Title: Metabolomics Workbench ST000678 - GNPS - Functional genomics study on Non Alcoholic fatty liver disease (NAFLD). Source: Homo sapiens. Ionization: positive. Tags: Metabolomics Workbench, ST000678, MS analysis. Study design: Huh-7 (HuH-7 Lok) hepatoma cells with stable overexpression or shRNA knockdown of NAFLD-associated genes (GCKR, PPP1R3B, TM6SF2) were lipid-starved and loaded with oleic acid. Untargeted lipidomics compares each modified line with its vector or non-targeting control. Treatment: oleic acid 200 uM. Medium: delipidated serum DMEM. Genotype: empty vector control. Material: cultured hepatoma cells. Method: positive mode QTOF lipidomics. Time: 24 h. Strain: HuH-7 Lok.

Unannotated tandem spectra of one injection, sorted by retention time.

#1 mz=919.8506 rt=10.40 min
| MZ | height |
| :-: | :-: |
| 88.1136 | 171 |
| 89.1162 | 18 |
| 605.5505 | 14 |
| 606.5527 | 24 |
| 613.8865 | 134 |
| 614.8950 | 246 |
| 615.8969 | 68 |
| 919.8466 | 999 |

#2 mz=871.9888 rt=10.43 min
| MZ | height |
| :-: | :-: |
| 263.2452 | 71 |
| 313.2825 | 69 |
| 547.4662 | 158 |
| 548.4786 | 147 |
| 549.4836 | 157 |
| 551.4742 | 45 |
| 571.4728 | 58 |
| 573.4713 | 132 |
| 573.4859 | 495 |
| 574.4898 | 116 |
| 575.5033 | 284 |
| 577.5224 | 70 |
| 589.4745 | 47 |
| 589.5151 | 216 |
| 589.5370 | 76 |
| 599.5059 | 83 |
| 601.5203 | 261 |
| 603.5259 | 999 |
| 617.5593 | 66 |
| 629.5471 | 194 |
| 631.5622 | 49 |
| 784.5698 | 54 |
| 853.7667 | 120 |

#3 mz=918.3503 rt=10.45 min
| MZ | height |
| :-: | :-: |
| 612.8834 | 80 |
| 613.8903 | 764 |
| 614.8912 | 97 |
| 918.3503 | 999 |

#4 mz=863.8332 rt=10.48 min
| MZ | height |
| :-: | :-: |
| 538.4898 | 42 |
| 549.4860 | 44 |
| 550.4904 | 75 |
| 562.4897 | 53 |
| 563.5008 | 740 |
| 564.5039 | 999 |
| 565.5148 | 47 |
| 566.5211 | 76 |
| 575.5023 | 175 |
| 576.5056 | 327 |
| 577.5171 | 382 |
| 578.5196 | 622 |
| 589.5177 | 302 |
| 590.5208 | 555 |
| 591.5338 | 201 |
| 592.5352 | 393 |
| 603.5327 | 265 |
| 604.5363 | 533 |
| 618.5536 | 44 |
| 846.7604 | 130 |
| 861.0229 | 42 |

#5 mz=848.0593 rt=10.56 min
| MZ | height |
| :-: | :-: |
| 547.4644 | 201 |
| 548.4579 | 269 |
| 548.4763 | 112 |
| 549.4817 | 999 |
| 549.5034 | 154 |
| 551.5112 | 90 |
| 565.5270 | 182 |
| 574.4717 | 275 |
| 574.5056 | 138 |
| 575.4992 | 849 |
| 576.4813 | 92 |
| 576.5064 | 413 |
| 576.5231 | 92 |
| 577.4847 | 46 |
| 577.5126 | 791 |
| 577.5466 | 345 |
| 578.4943 | 138 |
| 578.5217 | 391 |
| 603.5271 | 376 |
| 604.5469 | 47 |
| 830.7301 | 55 |

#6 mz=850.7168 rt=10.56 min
| MZ | height |
| :-: | :-: |
| 549.4861 | 259 |
| 551.4999 | 786 |
| 577.5155 | 999 |
| 579.5307 | 151 |
| 605.5478 | 129 |
| 833.7561 | 43 |

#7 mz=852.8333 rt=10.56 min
| MZ | height |
| :-: | :-: |
| 550.4876 | 108 |
| 551.4997 | 275 |
| 552.5060 | 590 |
| 553.5085 | 565 |
| 577.5175 | 259 |
| 578.5214 | 832 |
| 579.5245 | 999 |
| 580.5326 | 59 |
| 581.5390 | 67 |
| 606.5529 | 49 |
| 607.5529 | 58 |

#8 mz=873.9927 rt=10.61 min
| MZ | height |
| :-: | :-: |
| 549.4963 | 116 |
| 550.4904 | 108 |
| 551.4860 | 67 |
| 551.5054 | 46 |
| 573.4752 | 113 |
| 574.4935 | 232 |
| 575.5053 | 477 |
| 576.5049 | 158 |
| 577.5210 | 163 |
| 591.5340 | 763 |
| 601.5139 | 132 |
| 602.5020 | 41 |
| 602.5172 | 55 |
| 602.5435 | 48 |
| 603.5295 | 999 |
| 604.5398 | 307 |
| 605.5394 | 55 |
| 786.5917 | 117 |
| 855.7664 | 80 |
| 856.7374 | 112 |

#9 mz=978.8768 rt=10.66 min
| MZ | height |
| :-: | :-: |
| 271.2407 | 56 |
| 289.2513 | 57 |
| 339.2880 | 148 |
| 391.3173 | 45 |
| 601.5179 | 110 |
| 603.5333 | 169 |
| 605.5464 | 201 |
| 627.5331 | 364 |
| 629.5488 | 186 |
| 631.5635 | 217 |
| 651.5308 | 75 |
| 653.5490 | 141 |
| 655.5642 | 999 |
| 657.5794 | 92 |
| 677.5468 | 93 |
| 679.5641 | 559 |
| 681.5762 | 93 |
| 943.7975 | 84 |
| 961.8206 | 679 |

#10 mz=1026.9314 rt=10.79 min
| MZ | height |
| :-: | :-: |
| 88.1151 | 78 |
| 89.1192 | 10 |
| 102.1263 | 57 |
| 113.0739 | 16 |
| 114.0921 | 24 |
| 114.1053 | 10 |
| 140.0758 | 10 |
| 140.1125 | 10 |
| 603.5275 | 86 |
| 603.5575 | 39 |
| 605.5463 | 75 |
| 631.5656 | 247 |
| 631.5994 | 29 |
| 1009.7448 | 27 |
| 1009.7665 | 10 |
| 1026.9253 | 999 |

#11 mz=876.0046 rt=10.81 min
| MZ | height |
| :-: | :-: |
| 551.5002 | 42 |
| 575.5011 | 439 |
| 576.4986 | 999 |
| 577.5165 | 512 |
| 578.5167 | 64 |
| 602.5178 | 100 |
| 603.5312 | 417 |
| 604.5358 | 477 |
| 605.5521 | 53 |
| 858.7531 | 69 |
| 859.7487 | 58 |

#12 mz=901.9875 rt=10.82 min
| MZ | height |
| :-: | :-: |
| 577.5201 | 94 |
| 578.5231 | 105 |
| 601.5209 | 126 |
| 602.5230 | 220 |
| 603.5305 | 999 |
| 604.5396 | 183 |
| 629.5399 | 48 |
| 884.7751 | 66 |
